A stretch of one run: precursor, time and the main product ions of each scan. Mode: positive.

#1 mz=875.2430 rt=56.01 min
mz,intensity
857.799,501
856.735,475
832.716,115
816.664,294
815.653,537
814.714,356
813.842,104
756.647,94
692.736,105
691.714,103
690.840,207
689.759,257
577.912,103
506.506,102
505.406,85
504.414,87
478.354,98
298.157,89
293.181,185
292.058,999
222.052,217
184.046,371

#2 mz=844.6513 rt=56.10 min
mz,intensity
827.422,30
826.653,275
787.683,35
786.653,197
785.548,199
784.615,114
703.598,999
661.446,38
659.630,731
587.761,32
184.040,239

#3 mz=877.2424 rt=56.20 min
mz,intensity
860.565,171
859.743,975
858.778,340
834.588,323
818.621,170
817.594,381
816.821,412
813.840,199
800.752,344
796.072,187
643.631,197
638.781,170
577.691,260
561.464,230
560.333,472
548.284,196
534.382,288
504.373,999
479.423,422
478.389,934
300.096,871
184.124,222

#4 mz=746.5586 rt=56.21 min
mz,intensity
703.499,71
605.565,999
604.625,142
603.569,92
577.546,36
183.992,178

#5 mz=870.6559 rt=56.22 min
mz,intensity
854.873,53
853.902,61
852.835,592
852.110,58
833.779,65
814.610,81
812.711,999
811.619,479
810.658,290
807.883,77
796.656,57
788.727,164
772.613,71
742.613,56
729.605,751
687.646,100
685.728,752
684.683,80
683.693,61
629.688,112
594.443,53
184.056,276

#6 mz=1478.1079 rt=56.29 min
mz,intensity
1460.248,111
994.046,99
927.663,115
915.635,86
877.773,112
855.400,137
786.776,228
774.760,90
761.658,93
760.648,496
749.450,104
748.634,112
746.537,195
744.643,999
743.691,270
742.790,105
736.642,153
735.714,111
734.641,527
718.690,596
692.578,197
561.309,85

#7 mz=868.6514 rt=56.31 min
mz,intensity
850.847,84
810.666,999
809.762,90
808.631,53
784.189,49
727.556,73
683.700,328
489.375,35

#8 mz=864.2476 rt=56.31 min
mz,intensity
845.819,127
829.379,229
815.332,427
805.698,257
782.670,999
503.191,263
447.186,254
445.167,615
431.155,727
430.178,122
429.171,203
373.124,815
372.178,193
371.085,320
357.110,191
356.167,287
355.096,771
343.120,210
341.122,249
283.188,143
267.005,282
184.090,799

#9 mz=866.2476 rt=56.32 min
mz,intensity
654.673,58
639.612,68
524.984,72
381.222,55
308.098,61
284.266,106
283.264,61
216.760,51
207.998,68
196.192,56
186.078,69
185.076,135
184.073,999

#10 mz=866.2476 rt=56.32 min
mz,intensity
848.679,516
847.811,291
817.283,640
808.726,410
807.722,586
806.604,486
784.703,385
783.680,999
681.695,647
449.273,236
448.271,229
447.170,370
431.160,349
430.146,283
374.122,245
373.241,400
371.173,229
357.106,469
356.022,499
355.140,321
283.218,272
184.056,294

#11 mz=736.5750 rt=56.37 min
mz,intensity
186.078,108
185.077,251
184.073,999
125.000,32

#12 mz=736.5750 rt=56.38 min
mz,intensity
185.994,118
184.981,272
183.992,999

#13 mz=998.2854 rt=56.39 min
mz,intensity
990.108,144
981.013,451
980.052,557
963.269,999
962.134,106
917.117,102
911.547,140
835.819,101
814.661,149
783.659,146
644.627,106
637.503,146
520.537,113
503.201,466
429.128,621
371.202,212
370.089,177
369.170,172
355.089,587
340.925,178
285.071,118
281.117,235

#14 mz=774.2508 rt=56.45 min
mz,intensity
756.686,62
731.561,999
730.599,81
714.561,59
651.597,88
650.576,284
649.572,498
633.575,140
519.130,49
509.295,42
445.140,167
429.092,64
390.297,318
386.270,70
385.285,102
371.090,167
355.074,103
341.020,37
297.049,34
281.025,53
184.015,103

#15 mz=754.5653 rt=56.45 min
mz,intensity
736.557,30
695.555,49
695.449,174
613.559,60
571.468,364
549.486,126
391.311,781
390.308,999
389.304,510
366.267,87
365.265,181
364.261,157
267.287,84
266.284,70
184.073,119
146.982,325
121.101,42
95.085,49
93.070,32

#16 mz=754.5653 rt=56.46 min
mz,intensity
736.689,366
735.705,43
695.584,297
694.598,56
613.650,363
571.530,48
392.314,42
391.357,357
390.371,495
389.374,225
366.957,34
366.293,494
365.319,999
364.341,799
267.313,31
266.310,31

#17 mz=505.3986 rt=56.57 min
mz,intensity
465.941,452
447.288,999
446.277,462
404.213,711
389.050,481
308.818,470
274.003,453
249.965,441
184.074,981
176.870,524
163.014,746
152.147,441
145.084,552
124.098,472
119.871,473
104.126,399
100.112,582
96.986,365

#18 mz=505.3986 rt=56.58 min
mz,intensity
497.169,48
490.141,59
489.091,133
488.428,153
487.441,999
477.908,50
473.461,50
470.410,94
469.297,55
463.262,53
461.486,52
460.402,508
447.431,442
442.233,91
417.060,121
407.336,63
405.231,84
404.120,65
283.062,384
281.079,55
209.226,64
184.121,52

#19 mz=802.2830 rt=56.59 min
mz,intensity
784.668,999
783.763,335
759.597,207
758.611,670
757.646,120
744.718,442
743.607,576
742.607,779
678.826,101
661.718,212
660.695,134
619.609,114
618.674,178
445.088,168
418.332,181
416.411,602
414.376,221
413.310,371
390.290,969
387.356,95
371.149,166
184.003,821

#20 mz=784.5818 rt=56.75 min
mz,intensity
766.670,47
725.556,558
724.573,999
723.580,82
643.614,109
601.568,74
600.586,148
599.587,51
184.934,53
184.027,688

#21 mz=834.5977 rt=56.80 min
mz,intensity
816.597,39
776.654,248
775.580,653
774.597,999
773.587,78
651.609,94
650.632,147
649.521,109
445.074,76
429.045,66
371.088,93
355.052,71
183.978,676

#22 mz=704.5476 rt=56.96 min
mz,intensity
686.579,421
392.283,140
391.284,196
390.262,113
366.250,617
365.259,999
364.279,670
341.285,187
340.290,273
339.285,169
314.279,35
183.996,85

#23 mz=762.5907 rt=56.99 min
mz,intensity
186.021,102
185.028,257
184.045,999

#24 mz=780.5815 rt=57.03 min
mz,intensity
597.483,120
575.503,76
391.310,86
390.308,147
389.304,100
293.302,33
292.299,33
184.073,999
146.982,202
132.101,48
124.999,43
104.107,156
95.086,39
93.070,32

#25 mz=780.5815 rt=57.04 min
mz,intensity
762.632,263
761.656,64
721.576,162
639.644,521
638.644,44
395.298,31
394.323,56
393.299,55
392.292,436
391.300,999
390.347,847
389.360,174
184.043,35

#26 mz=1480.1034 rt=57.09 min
mz,intensity
1331.138,92
931.763,87
918.963,118
902.758,105
786.601,105
775.632,85
774.835,98
764.564,140
762.788,436
761.681,999
760.663,934
756.649,458
748.774,391
746.650,922
734.684,477
732.682,648
720.674,539
719.609,637
718.818,369
697.252,223
573.593,89
551.608,97

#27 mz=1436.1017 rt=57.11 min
mz,intensity
1418.079,437
1376.022,236
1295.338,191
1237.902,253
1138.102,71
953.610,182
899.538,38
859.692,200
804.245,78
768.626,285
743.769,171
732.676,244
718.657,999
717.922,130
716.523,52
704.739,85
662.302,62

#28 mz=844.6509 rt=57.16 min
mz,intensity
827.658,44
826.695,327
808.695,57
801.616,69
799.817,72
787.467,42
786.678,683
785.723,198
784.721,132
782.186,32
763.583,38
759.652,39
721.429,41
703.694,427
682.761,248
662.651,39
660.559,44
659.685,999
626.658,44
602.592,36
352.335,45
184.077,213

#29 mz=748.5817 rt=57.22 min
mz,intensity
730.628,51
385.293,106
364.256,254
184.047,999

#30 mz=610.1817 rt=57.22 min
mz,intensity
418.995,66
415.037,100
400.985,123
355.070,999
344.977,53
299.062,195
285.010,298
283.263,38
281.051,156
266.999,52
239.095,133
221.084,295
167.055,32
149.045,165

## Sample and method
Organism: Mus musculus
Mass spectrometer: LTQ Orbitrap Velos Pro
Material: lung
Time: 2 days
Method: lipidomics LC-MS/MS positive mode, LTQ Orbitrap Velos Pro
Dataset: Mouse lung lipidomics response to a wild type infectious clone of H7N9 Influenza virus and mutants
